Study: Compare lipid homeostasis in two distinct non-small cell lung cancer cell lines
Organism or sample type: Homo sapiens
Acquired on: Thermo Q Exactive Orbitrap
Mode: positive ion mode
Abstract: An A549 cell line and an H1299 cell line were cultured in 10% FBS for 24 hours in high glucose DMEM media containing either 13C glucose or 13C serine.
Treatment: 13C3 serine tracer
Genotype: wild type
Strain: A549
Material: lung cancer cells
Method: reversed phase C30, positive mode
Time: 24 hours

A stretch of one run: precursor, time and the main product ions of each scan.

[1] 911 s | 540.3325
n	Ion m/z	rel. int.
1	355.1376	999
2	115.8522	876
3	172.8844	823
4	62.0019	711
5	52.9807	682

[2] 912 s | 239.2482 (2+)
n	Ion m/z	rel. int.
1	239.2478	999
2	157.1698	79
3	89.0597	52
4	214.7123	21
5	102.9842	20
6	77.4585	19
7	235.1395	19
8	121.2292	18
9	215.3579	18
10	68.0416	18
11	119.0077	18
12	70.5485	18
13	107.8148	16
14	114.9883	16

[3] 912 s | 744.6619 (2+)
n	Ion m/z	rel. int.
1	384.3253	999
2	105.0698	656
3	401.3525	490
4	382.3101	351
5	399.3360	279
6	386.3413	269
7	400.3199	263
8	663.5771	248
9	417.3474	188
10	131.0855	173
11	91.9921	167
12	122.0962	141
13	355.3005	121
14	117.0693	116

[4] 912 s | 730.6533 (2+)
n	Ion m/z	rel. int.
1	386.3410	999
2	384.3258	651
3	105.0698	465
4	401.3521	315
5	403.3680	222
6	131.0854	124
7	117.0696	96
8	355.2985	91
9	667.6121	79
10	413.3590	76
11	385.3288	64
12	145.1009	55
13	122.0962	53
14	412.3567	45

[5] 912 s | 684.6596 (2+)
n	Ion m/z	rel. int.
1	648.6417	999
2	385.3296	835
3	382.3858	700
4	383.3917	697
5	384.3236	660
6	100.1121	579
7	105.0699	427
8	131.0854	319
9	384.3928	316
10	401.3517	280
11	366.3638	257
12	117.0700	253
13	101.1153	242
14	402.3546	234

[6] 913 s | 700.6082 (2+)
n	Ion m/z	rel. int.
1	385.3290	999
2	105.0699	775
3	384.3256	640
4	402.3559	415
5	131.0859	319
6	383.3104	302
7	117.0703	281
8	356.3015	265
9	668.9789	264
10	400.3285	260
11	61.8014	224
12	417.1878	212
13	245.8028	207
14	228.2963	203

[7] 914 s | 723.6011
n	Ion m/z	rel. int.
1	723.6002	999
2	91.9909	21
3	121.0965	13
4	110.1498	11
5	111.8991	11

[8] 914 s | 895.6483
n	Ion m/z	rel. int.
1	195.0361	999
2	116.9679	351
3	384.3235	83
4	184.0720	64
5	749.0292	57
6	831.8432	56
7	272.2445	50
8	216.1369	48
9	356.3053	44
10	209.2670	43
11	94.9072	37
12	218.8771	37
13	76.0029	32

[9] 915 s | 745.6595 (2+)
n	Ion m/z	rel. int.
1	384.3257	999
2	401.3533	667
3	105.0700	356
4	385.3275	326
5	131.0856	213
6	402.3565	195
7	383.3134	176
8	665.5961	151
9	417.3465	147
10	355.3003	145
11	400.3324	121
12	399.3375	121
13	387.3431	116
14	214.8155	105

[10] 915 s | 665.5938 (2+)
n	Ion m/z	rel. int.
1	381.3835	999
2	383.3992	913
3	100.1120	871
4	647.6445	695
5	384.3259	336
6	366.3724	250
7	364.3558	236
8	117.1385	234
9	105.0697	133
10	131.0854	92
11	117.0700	60
12	383.3497	56
13	505.5432	51
14	325.0312	50

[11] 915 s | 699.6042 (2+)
n	Ion m/z	rel. int.
1	384.3254	999
2	105.0696	704
3	382.3090	413
4	401.3500	326
5	417.3463	282
6	399.3365	262
7	131.0856	259
8	663.5791	204
9	355.2985	179
10	91.9975	158
11	400.3202	157
12	122.0964	128
13	117.0697	112
14	81.0698	110

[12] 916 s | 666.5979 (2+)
n	Ion m/z	rel. int.
1	100.1122	999
2	648.6473	834
3	384.4029	735
4	382.3880	697
5	383.3966	554
6	381.3841	490
7	367.3762	261
8	365.3592	223
9	117.1386	205
10	385.3280	185
11	364.3567	140
12	101.1153	127
13	290.9212	102
14	272.0125	102

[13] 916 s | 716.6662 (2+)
n	Ion m/z	rel. int.
1	384.3247	999
2	386.3424	959
3	105.0700	686
4	401.3517	454
5	403.3662	218
6	358.3061	202
7	355.3000	171
8	389.1711	169
9	697.5765	168
10	695.4776	165
11	320.9003	163
12	387.2938	160
13	392.0557	156
14	215.6430	143

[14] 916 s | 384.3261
n	Ion m/z	rel. int.
1	59.0493	999
2	73.0286	720
3	103.0753	695
4	57.0701	688
5	272.9373	577

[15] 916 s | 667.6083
n	Ion m/z	rel. int.
1	386.3402	999
2	100.1121	773
3	105.0699	601
4	381.3844	507
5	384.3254	467
6	649.6469	458
7	214.7601	382
8	367.3721	375
9	121.8874	278

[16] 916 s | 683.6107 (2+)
n	Ion m/z	rel. int.
1	382.3865	999
2	647.6349	989
3	100.1120	669
4	383.3896	649
5	384.3253	493
6	381.3834	456
7	365.3607	208
8	101.1152	187
9	401.3528	173
10	105.0698	151
11	366.3628	136
12	117.1386	110
13	131.0854	100
14	364.3575	97

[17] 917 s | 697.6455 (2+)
n	Ion m/z	rel. int.
1	100.1119	999
2	381.3828	882
3	397.3784	510
4	643.6109	469
5	661.6224	437
6	379.3655	400
7	655.6763	175
8	176.4814	148
9	87.7989	147
10	51.8002	143
11	77.2308	140
12	56.2161	118
13	61.5313	118
14	51.1602	116

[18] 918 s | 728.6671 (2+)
n	Ion m/z	rel. int.
1	384.3259	999
2	401.3515	618
3	105.0697	371
4	647.6373	278
5	382.3859	234
6	131.0853	219
7	100.1119	182
8	665.6024	114
9	641.7144	113
10	496.6603	112
11	386.3398	109
12	220.5139	104
13	93.0491	95
14	68.9266	93

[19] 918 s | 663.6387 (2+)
n	Ion m/z	rel. int.
1	381.3837	999
2	100.1122	479
3	645.6260	271
4	364.3568	174
5	162.3276	120
6	192.3964	118
7	287.4943	113
8	143.3766	108
9	85.2260	97
10	244.5142	97
11	189.8073	95
12	96.4941	94
13	109.2401	90
14	137.5773	89

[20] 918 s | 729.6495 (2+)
n	Ion m/z	rel. int.
1	384.3258	999
2	412.3572	864
3	429.3829	439
4	105.0699	411
5	131.0852	386
6	401.3511	356
7	117.0699	247
8	355.2978	170
9	145.1010	134
10	693.6291	99
11	383.3292	98
12	402.3552	86
13	122.0964	84
14	159.1172	74

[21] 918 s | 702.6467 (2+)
n	Ion m/z	rel. int.
1	385.3290	999
2	384.3254	769
3	402.3557	429
4	105.0699	326
5	401.3521	296
6	131.0855	220
7	117.0697	178
8	666.6038	120
9	356.3020	114
10	355.2990	97
11	145.1010	86
12	358.3096	80
13	132.0891	73
14	106.0733	71

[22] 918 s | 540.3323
n	Ion m/z	rel. int.
1	445.1476	999
2	331.5983	916
3	146.7100	897
4	245.2115	881
5	378.5121	854
6	236.8171	822
7	140.3476	806
8	94.2369	785
9	100.2544	748

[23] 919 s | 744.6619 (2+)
n	Ion m/z	rel. int.
1	384.3264	999
2	105.0699	546
3	401.3512	410
4	386.3419	331
5	399.3359	316
6	417.3470	206
7	382.3117	200
8	131.0860	138
9	663.5805	134
10	122.0963	127
11	403.3714	121
12	681.5828	113
13	353.2852	103
14	107.3938	92

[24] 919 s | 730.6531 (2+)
n	Ion m/z	rel. int.
1	386.3413	999
2	384.3257	588
3	105.0698	414
4	401.3521	268
5	403.3679	236
6	131.0853	98
7	355.2996	85
8	117.0697	77
9	667.6164	60
10	122.0963	60
11	385.3297	52
12	413.3595	48
13	145.1013	40
14	367.2985	37

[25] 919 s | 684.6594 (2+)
n	Ion m/z	rel. int.
1	648.6391	999
2	382.3865	789
3	383.3913	741
4	384.3252	698
5	385.3292	674
6	100.1121	576
7	105.0698	437
8	384.3940	400
9	402.3563	290
10	101.1155	276
11	131.0858	252
12	117.0697	232
13	381.3819	232
14	401.3508	197

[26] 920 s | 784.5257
n	Ion m/z	rel. int.
1	184.0733	999
2	86.0963	70
3	124.9996	47
4	600.7798	24
5	297.7501	21
6	152.0558	20

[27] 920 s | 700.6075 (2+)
n	Ion m/z	rel. int.
1	105.0698	999
2	384.3256	883
3	385.3312	648
4	661.5664	323
5	129.0690	309
6	385.8808	292
7	101.1493	282
8	567.0295	270
9	68.0967	269
10	91.1219	263
11	106.0557	259
12	128.3990	256
13	103.3052	245
14	121.7562	245

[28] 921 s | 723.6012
n	Ion m/z	rel. int.
1	723.6007	999
2	483.9883	13
3	556.5728	13
4	287.8723	13
5	74.8918	11

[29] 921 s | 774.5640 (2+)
n	Ion m/z	rel. int.
1	184.0733	999
2	74.0964	781
3	384.3251	541
4	412.3575	530
5	401.3513	305
6	429.3834	225
7	105.0697	183
8	693.6276	143
9	131.0856	128
10	117.0700	126
11	145.1010	65
12	383.3336	63
13	355.2972	49
14	180.1111	49

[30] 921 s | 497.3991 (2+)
n	Ion m/z	rel. int.
1	308.2938	999
2	198.1850	923
3	215.2116	791
4	377.2837	609
5	307.3113	444
6	325.3206	403
7	197.2018	366
8	359.2729	362
9	249.1643	263
10	369.2137	254
11	211.1482	249
12	506.5452	246
13	247.1481	244
14	69.0697	194
